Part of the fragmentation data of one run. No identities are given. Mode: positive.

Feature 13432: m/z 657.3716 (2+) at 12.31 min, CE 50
|m/z (Th)|Height|
|:---|:---|
|185.1648|100|
|253.3239|93|
|382.5683|74|
|454.7269|95|

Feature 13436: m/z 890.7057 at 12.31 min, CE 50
|m/z (Th)|Height|
|:---|:---|
|890.7732|100|
|5898.2139|93|

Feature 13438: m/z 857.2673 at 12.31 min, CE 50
|m/z (Th)|Height|
|:---|:---|
|155.6755|74|
|228.4278|100|
|703.2029|94|
|742.6284|86|

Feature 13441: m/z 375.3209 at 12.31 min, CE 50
|m/z (Th)|Height|
|:---|:---|
|75.9595|75|
|103.6262|90|
|292.9588|100|

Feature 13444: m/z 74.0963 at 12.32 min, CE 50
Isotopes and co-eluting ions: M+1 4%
|m/z (Th)|Height|
|:---|:---|
|46.0651|11|
|74.0964|100|

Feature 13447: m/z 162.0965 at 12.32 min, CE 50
|m/z (Th)|Height|
|:---|:---|
|87.0738|12|
|98.0614|7|
|100.0773|7|
|115.0880|100|
|162.0968|14|

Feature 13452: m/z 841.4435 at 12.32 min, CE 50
|m/z (Th)|Height|
|:---|:---|
|480.5655|100|
|710.9352|98|

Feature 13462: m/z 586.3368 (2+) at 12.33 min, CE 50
|m/z (Th)|Height|
|:---|:---|
|129.1027|100|
|130.0859|42|
|134.7413|28|
|141.1021|40|
|155.1873|28|
|163.3730|29|
|179.2585|27|
|185.1652|86|
|198.1717|32|
|213.1594|30|
|436.7418|69|
|733.6945|28|
|872.4933|58|

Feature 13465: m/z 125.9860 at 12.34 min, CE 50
|m/z (Th)|Height|
|:---|:---|
|41.9490|53|
|42.1373|86|
|74.5175|48|
|79.1428|57|
|94.5892|68|
|108.0445|100|

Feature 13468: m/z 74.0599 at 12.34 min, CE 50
|m/z (Th)|Height|
|:---|:---|
|46.0651|100|
|74.0601|7|

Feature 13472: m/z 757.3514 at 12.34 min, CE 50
|m/z (Th)|Height|
|:---|:---|
|84.0808|100|
|110.0717|98|
|364.2480|65|
|673.6685|74|
|751.4628|76|

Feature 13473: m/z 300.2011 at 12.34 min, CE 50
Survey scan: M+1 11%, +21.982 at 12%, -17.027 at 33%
|m/z (Th)|Height|
|:---|:---|
|75.5552|90|
|86.7822|95|
|90.1265|95|
|118.3733|94|
|206.9670|96|
|219.9292|98|
|297.4669|100|

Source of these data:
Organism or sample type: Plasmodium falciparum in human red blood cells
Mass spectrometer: Thermo Orbitrap Exploris 240
Sample: treatment: vehicle (DMSO); material: red blood cells; strain: PfD7-GFP; time: 12 h; health: infected; chromatography: HILIC; Atlantis Premier BEH Z-HILIC (100 x 2.1mm, 1.7um)
Data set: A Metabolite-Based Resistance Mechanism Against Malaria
